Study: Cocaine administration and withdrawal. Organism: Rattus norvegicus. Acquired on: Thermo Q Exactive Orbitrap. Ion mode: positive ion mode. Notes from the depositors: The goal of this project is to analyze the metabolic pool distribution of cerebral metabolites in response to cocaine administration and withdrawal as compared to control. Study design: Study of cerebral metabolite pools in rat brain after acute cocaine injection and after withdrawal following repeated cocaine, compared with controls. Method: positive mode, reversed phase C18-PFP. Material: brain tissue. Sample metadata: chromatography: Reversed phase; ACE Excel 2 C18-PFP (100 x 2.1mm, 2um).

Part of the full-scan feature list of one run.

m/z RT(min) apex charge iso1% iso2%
490.1 1.90 3.6e4 1 36 -
364.6 1.90 3.2e4 - - -
478.7 1.91 6.8e4 - - -
606.9 1.91 4.1e4 - - -
160.2 1.91 3.5e4 - - -
682.0 1.91 3.4e4 - - -
364.9 1.91 3.3e4 - - -
398.1 1.91 3.2e4 1 38 -
629.3 1.91 3.1e4 - - -
428.6 1.91 1.3e5 1 23 -
418.2 1.91 9.3e4 1 29 16
551.0 1.92 9.8e4 1 30 -
257.1 1.92 9.7e4 - - -
384.9 1.92 8.5e4 1 27 -
429.3 1.92 5.0e4 - - -
194.2 1.93 7.6e4 - - -
209.9 1.93 6.3e4 - - -
462.5 1.93 4.7e4 1 25 -
192.1 1.93 3.0e4 - - -
500.7 1.94 6.8e4 - - -
362.2 1.94 5.0e4 1 20 -
503.9 1.94 4.2e4 - - -
352.1 1.94 9.8e4 - - -
343.0 1.94 8.3e4 1 31 -
189.2 1.94 7.6e4 - - -
513.9 1.94 3.7e4 - - -
514.5 1.94 3.3e4 - - -
449.2 1.94 2.9e4 - - -
212.1 1.95 9.8e4 - - -
195.2 1.95 8.8e4 - - -
343.2 1.95 8.7e4 - - -
536.9 1.95 7.0e4 1 33 12
519.4 1.95 5.5e4 - - -
382.2 1.95 5.5e4 1 26 -
219.1 1.95 3.6e4 - - -
226.2 1.95 3.5e4 - - -
217.1 1.96 4.5e4 - - -
298.1 1.96 3.8e4 - - -
246.2 1.96 3.4e4 - - -
249.2 1.96 8.6e4 - - -
402.5 1.96 5.7e4 - - -
524.8 1.96 4.5e4 - - -
351.4 1.96 3.4e4 - - -
526.7 1.96 2.9e4 - - -
682.0 1.96 2.8e4 1 43 -
150.1 1.97 1.1e5 - - -
434.5 1.97 8.2e4 - - -
445.9 1.97 4.3e4 - - -
234.1 1.97 3.8e4 - - -
445.2 1.98 3.0e4 - - -
95.3 1.98 6.4e4 - - -
403.8 1.98 3.6e4 - - -
532.3 1.98 3.1e4 1 56 -
594.1 1.99 1.3e5 1 39 10
460.9 2.00 1.2e5 1 29 21
601.7 2.00 1.0e5 1 52 16
492.2 2.00 5.4e4 - - -
281.0 2.00 4.5e4 - - -
319.1 2.00 3.8e4 - - -
336.9 2.00 3.3e4 - - -
438.1 2.01 8.7e4 - - -
238.2 2.01 6.3e4 - - -
242.2 2.01 5.5e4 - - -
563.0 2.01 3.1e4 - - -
478.5 2.01 5.0e4 1 32 -
184.1 2.01 4.7e4 - - -
513.9 2.01 3.5e4 - - -
378.9 2.02 1.0e5 - - -
382.0 2.02 8.5e4 - - -
520.0 2.02 8.2e4 1 29 -
576.8 2.02 7.5e4 - - -
203.1 2.02 4.4e4 - - -
475.2 2.02 3.7e4 1 37 -
512.2 2.03 8.5e4 - - -
740.7 2.03 6.9e4 - - -
767.9 2.03 6.0e4 1 26 29
380.2 2.03 6.0e4 - - -
731.8 2.03 4.1e4 1 38 -
757.2 2.03 3.6e4 1 23 -
868.3 2.03 3.5e4 - - -
698.8 2.03 6.0e4 1 38 -
545.9 2.03 5.6e4 1 37 -
756.3 2.03 4.0e4 - - -
589.8 2.03 3.5e4 - - -
442.5 2.03 3.0e4 - - -
180.2 2.04 9.2e4 - - -
257.1 2.04 7.7e4 - - -
578.2 2.04 6.2e4 - - -
579.1 2.04 5.7e4 1 31 -
364.1 2.04 4.8e4 - - -
201.0 2.04 4.8e4 - - -
452.4 2.04 4.3e4 - - -
233.2 2.04 4.0e4 - - -
545.0 2.04 3.0e4 - - -
232.1 2.05 9.0e4 - - -
420.0 2.05 7.3e4 - - -
428.0 2.05 5.4e4 - - -
578.1 2.05 4.6e4 - - -
351.4 2.05 3.3e4 - - -
231.1 2.05 3.2e4 - - -
451.0 2.05 3.2e4 - - -
212.1 2.06 1.1e5 - - -
665.9 2.06 6.3e4 1 27 -
209.2 2.06 3.8e4 - - -
264.0 2.06 3.2e4 - - -
210.0 2.06 1.0e5 - - -
597.9 2.06 9.7e4 1 19 -
293.3 2.06 3.0e4 - - -
550.9 2.07 5.9e4 - - -
429.1 2.07 3.6e4 - - -
329.6 2.07 3.3e4 - - -
746.5 2.07 3.1e4 - - -
261.2 2.07 3.1e4 - - -
625.1 2.08 9.7e4 - - -
551.1 2.08 5.1e4 - - -
152.2 2.08 5.7e4 - - -
238.2 2.09 1.3e5 - - -
237.2 2.09 6.9e4 - - -
368.1 2.10 7.2e4 - - -
471.0 2.10 5.8e4 - - -
937.3 2.10 4.5e4 1 45 -
642.7 2.10 4.1e4 1 36 -
475.1 2.10 3.2e4 - - -
509.0 2.10 2.8e4 - - -
472.8 2.11 4.4e4 1 37 -
482.8 2.11 3.1e4 - - -
513.5 2.11 3.0e4 - - -
515.4 2.11 2.8e4 - - -
403.2 2.11 1.2e5 1 33 9
743.9 2.11 5.5e4 1 16 -
510.8 2.11 4.4e4 - - -
295.1 2.12 7.7e4 1 18 -
390.2 2.12 4.9e4 - - -
380.4 2.12 4.5e4 - - -
357.3 2.12 4.3e4 - - -
523.4 2.12 3.4e4 - - -
393.2 2.13 4.2e4 1 28 -
423.6 2.13 9.8e4 - - -
259.0 2.13 4.8e4 - - -
280.0 2.13 3.9e4 - - -
252.3 2.13 3.8e4 - - -
80.3 2.13 3.0e4 - - -
499.0 2.14 4.7e4 - - -
360.1 2.14 3.1e4 - - -
186.1 2.15 1.1e5 - - -
499.2 2.15 7.8e4 - - -
446.0 2.15 4.0e4 - - -
228.2 2.15 3.9e4 - - -
165.1 2.15 3.7e4 - - -
204.2 2.15 3.2e4 - - -
586.6 2.15 3.1e4 - - -
501.1 2.15 6.1e4 1 41 29
253.2 2.15 5.7e4 1 29 -
441.5 2.16 1.0e5 - - -
881.8 2.16 4.9e4 1 35 -
451.8 2.16 4.4e4 1 29 -
633.0 2.16 3.1e4 - - -
483.4 2.16 3.0e4 - - -
92.6 2.17 3.8e4 - - -
436.0 2.17 5.2e4 1 37 -
467.3 2.17 4.5e4 - - -
484.6 2.17 4.5e4 - - -
193.2 2.17 4.1e4 - - -
418.1 2.18 1.3e5 - - -
300.3 2.18 5.9e4 - - -
301.3 2.18 5.7e4 - - -
192.2 2.18 4.9e4 - - -
743.4 2.18 4.7e4 - - -
404.2 2.18 3.9e4 - - -
928.8 2.18 3.6e4 - - -
208.2 2.18 9.3e4 - - -
829.5 2.18 3.0e4 - - -
399.2 2.19 1.0e5 - - -
398.0 2.19 7.5e4 - - -
490.8 2.19 5.9e4 1 37 -
666.1 2.19 5.0e4 1 48 28
264.8 2.19 4.9e4 - - -
869.8 2.19 4.4e4 - - -
821.4 2.19 3.9e4 - - -
819.9 2.19 3.5e4 - - -
318.0 2.19 2.9e4 - - -
807.8 2.20 4.4e4 1 50 -
507.7 2.20 4.3e4 1 30 -
870.9 2.20 4.2e4 - - -
288.3 2.20 1.1e5 1 25 -
281.2 2.20 7.3e4 - - -
82.9 2.20 4.2e4 - - -
443.1 2.20 3.2e4 - - -
432.0 2.20 3.1e4 - - -
836.0 2.20 2.9e4 - - -
117.1 2.21 7.0e4 - - -
239.2 2.22 5.7e4 - - -
525.8 2.22 5.0e4 1 49 28
298.2 2.22 4.6e4 1 34 -
261.2 2.22 4.5e4 - - -
394.5 2.22 2.9e4 - - -
364.7 2.22 2.8e4 - - -
164.1 2.22 5.3e4 - - -
456.5 2.23 4.6e4 - - -
488.6 2.23 4.4e4 1 28 -
